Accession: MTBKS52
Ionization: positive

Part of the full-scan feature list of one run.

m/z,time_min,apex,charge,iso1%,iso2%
111.523,11.04,2.2e1,-,-,-
578.270,11.04,1.3e1,-,-,-
158.964,11.05,3.7e1,-,-,-
563.163,11.05,9.1e0,-,-,-
469.235,11.06,2.8e1,-,-,-
259.211,11.06,1.5e1,-,-,-
291.207,11.07,1.5e1,-,-,-
130.968,11.07,1.3e1,-,-,-
331.143,11.07,9.5e0,-,-,-
112.519,11.08,2.0e1,-,-,-
111.975,11.10,1.0e1,-,-,-
632.193,11.11,3.8e1,-,-,-
982.552,11.11,1.8e1,-,-,-
469.127,11.12,1.3e1,-,-,-
100.013,11.12,9.1e0,-,-,-
278.225,11.13,4.1e1,-,-,-
596.313,11.13,3.4e1,-,-,-
636.220,11.13,1.9e1,-,-,-
288.641,11.13,1.5e1,-,-,-
102.095,11.13,1.1e1,-,-,-
139.994,11.14,3.2e1,-,-,-
559.179,11.14,1.7e1,-,-,-
117.965,11.14,1.1e1,-,-,-
467.139,11.14,1.1e1,-,-,-
637.199,11.15,2.6e1,-,-,-
154.996,11.15,1.8e1,-,-,-
156.998,11.15,8.2e0,-,-,-
633.209,11.15,5.7e1,-,-,-
412.220,11.15,3.2e1,-,-,-
542.325,11.15,2.3e1,-,-,-
113.019,11.15,1.5e1,-,-,-
452.245,11.16,5.4e1,-,-,-
632.201,11.16,3.3e1,-,-,-
287.635,11.16,2.1e1,-,-,-
635.205,11.17,4.8e1,-,-,-
535.205,11.17,1.4e1,-,-,-
581.287,11.19,2.3e1,-,-,-
601.267,11.19,2.2e1,-,-,-
287.630,11.19,1.8e1,-,-,-
101.080,11.19,8.7e0,-,-,-
158.007,11.20,1.3e1,-,-,-
111.983,11.20,9.8e0,-,-,-
182.984,11.20,2.4e1,-,-,-
102.099,11.20,1.1e1,-,-,-
440.263,11.20,8.1e0,-,-,-
366.381,11.21,1.5e1,-,-,-
633.206,11.22,4.5e1,-,-,-
412.212,11.22,2.1e1,-,-,-
130.974,11.22,1.5e1,-,-,-
128.957,11.22,1.5e1,-,-,-
533.365,11.23,1.1e1,-,-,-
158.968,11.24,4.1e1,-,-,-
139.989,11.24,3.0e1,-,-,-
355.283,11.24,1.7e1,-,-,-
701.379,11.25,2.1e1,-,-,-
115.969,11.26,2.2e1,-,-,-
184.990,11.26,2.0e1,-,-,-
538.307,11.26,2.0e1,-,-,-
337.277,11.26,5.9e1,-,-,-
158.968,11.26,4.1e1,-,-,-
469.129,11.26,2.0e1,-,-,-
354.280,11.27,4.2e1,-,-,-
558.175,11.27,3.7e1,-,-,-
102.092,11.27,1.3e1,-,-,-
259.212,11.28,4.5e1,-,-,-
281.093,11.28,1.5e1,-,-,-
403.145,11.28,1.1e1,-,-,-
337.283,11.29,5.3e1,-,-,-
489.266,11.29,3.5e1,-,-,-
100.510,11.29,2.7e1,-,-,-
130.966,11.29,1.7e1,-,-,-
560.382,11.30,4.3e1,-,-,-
559.184,11.30,2.9e1,-,-,-
182.992,11.30,2.0e1,-,-,-
300.984,11.30,1.4e1,-,-,-
201.018,11.30,1.2e1,-,-,-
1062.382,11.30,8.1e0,-,-,-
558.168,11.31,3.6e1,-,-,-
128.957,11.31,1.8e1,-,-,-
260.218,11.31,1.1e1,-,-,-
471.261,11.31,2.0e1,-,-,-
243.220,11.31,1.3e1,-,-,-
259.209,11.32,3.5e1,-,-,-
115.971,11.32,2.0e1,-,-,-
338.275,11.32,1.4e1,-,-,-
507.267,11.33,6.0e1,-,-,-
482.334,11.33,2.7e1,-,-,-
145.963,11.33,9.1e0,-,-,-
507.278,11.34,5.5e1,-,-,-
577.232,11.34,1.4e1,-,-,-
111.523,11.35,2.3e1,-,-,-
141.963,11.36,5.4e1,-,-,-
489.262,11.36,4.6e1,-,-,-
460.284,11.36,3.5e1,-,-,-
984.563,11.36,3.0e1,-,-,-
983.552,11.36,3.0e1,-,-,-
580.297,11.37,5.8e1,-,-,-
293.218,11.37,9.1e0,-,-,-
184.077,11.37,9.1e0,-,-,-
337.278,11.37,5.8e1,-,-,-
561.183,11.37,2.8e1,-,-,-
366.374,11.37,1.7e1,-,-,-
636.225,11.37,1.6e1,-,-,-
500.277,11.37,1.5e1,-,-,-
534.212,11.37,1.3e1,-,-,-
992.558,11.37,9.1e0,-,-,-
158.965,11.38,2.9e1,-,-,-
997.617,11.38,2.6e1,-,-,-
1026.561,11.39,1.8e1,-,-,-
569.222,11.39,1.4e1,-,-,-
1078.505,11.39,8.1e0,-,-,-
529.273,11.40,2.3e1,-,-,-
1039.675,11.40,2.1e1,-,-,-
117.966,11.40,1.0e1,-,-,-
300.985,11.40,9.1e0,-,-,-
403.161,11.40,9.1e0,-,-,-
412.215,11.41,5.3e1,1,34,-
542.329,11.41,4.8e1,-,-,-
632.198,11.41,3.7e1,-,-,-
287.633,11.41,3.2e1,-,-,-
1024.602,11.41,2.3e1,-,-,-
184.991,11.41,2.0e1,-,-,-
278.628,11.41,1.5e1,-,-,-
141.966,11.42,5.6e1,-,-,-
601.260,11.42,2.4e1,-,-,-
520.128,11.42,2.2e1,-,-,-
1025.578,11.42,2.0e1,-,-,-
548.804,11.42,1.4e1,-,-,-
635.206,11.42,5.1e1,1,41,-
633.207,11.42,4.6e1,-,-,-
637.213,11.42,3.1e1,1,47,-
288.636,11.42,2.8e1,-,-,-
113.020,11.42,1.5e1,-,-,-
1139.444,11.42,1.0e1,-,-,-
562.290,11.43,1.9e1,-,-,-
543.313,11.43,1.8e1,-,-,-
508.268,11.43,1.5e1,-,-,-
530.246,11.44,8.8e0,-,-,-
469.121,11.45,1.2e1,-,-,-
620.289,11.46,1.2e1,-,-,-
567.202,11.46,1.1e1,-,-,-
302.990,11.46,9.1e0,-,-,-
524.288,11.47,2.3e1,-,-,-
569.248,11.47,2.3e1,-,-,-
102.092,11.47,1.2e1,-,-,-
544.269,11.47,9.1e0,-,-,-
540.765,11.47,9.1e0,-,-,-
1051.626,11.48,2.6e1,1,83,-
1077.498,11.48,1.4e1,-,-,-
289.139,11.48,1.1e1,-,-,-
497.317,11.48,5.4e1,-,-,-
993.610,11.48,1.7e1,-,-,-
101.075,11.48,1.0e1,-,-,-
619.264,11.49,3.2e1,-,-,-
502.320,11.49,9.1e0,-,-,-
597.311,11.50,5.5e1,-,-,-
482.332,11.50,2.3e1,-,-,-
538.302,11.51,4.9e1,-,-,-
288.639,11.51,2.2e1,-,-,-
143.961,11.51,2.0e1,-,-,-
515.328,11.51,1.8e1,-,-,-
128.953,11.51,1.6e1,-,-,-
507.283,11.52,4.3e1,-,-,-
139.991,11.52,2.8e1,-,-,-
561.169,11.52,2.1e1,-,-,-
553.277,11.53,1.6e1,-,-,-
983.561,11.53,1.2e1,-,-,-
581.292,11.53,2.5e1,-,-,-
115.970,11.53,2.0e1,-,-,-
1026.577,11.53,1.1e1,-,-,-
546.780,11.53,1.1e1,-,-,-
185.984,11.53,8.1e0,-,-,-
113.969,11.54,4.1e1,-,-,-
184.993,11.54,2.0e1,-,-,-
506.265,11.54,1.5e1,-,-,-
111.985,11.54,1.1e1,-,-,-
984.546,11.54,9.2e0,-,-,-
302.991,11.54,9.1e0,-,-,-
102.096,11.55,9.1e0,-,-,-
488.248,11.56,5.6e1,-,-,-
528.249,11.56,1.3e1,-,-,-
559.177,11.57,2.2e1,-,-,-
115.966,11.57,1.7e1,-,-,-
992.593,11.57,1.4e1,-,-,-
467.116,11.57,1.2e1,-,-,-
505.270,11.58,4.3e1,-,-,-
569.236,11.58,1.8e1,-,-,-
334.250,11.59,3.1e1,-,-,-
155.004,11.59,2.3e1,-,-,-
490.267,11.59,1.2e1,-,-,-
336.265,11.59,4.2e1,-,-,-
596.313,11.59,1.3e1,-,-,-
488.256,11.60,5.2e1,-,-,-
532.355,11.61,4.0e1,-,-,-
201.020,11.61,1.0e1,-,-,-
139.992,11.63,3.0e1,-,-,-
128.960,11.63,2.2e1,-,-,-
545.781,11.63,1.0e1,-,-,-
577.233,11.64,1.4e1,-,-,-
651.197,11.64,9.1e0,-,-,-
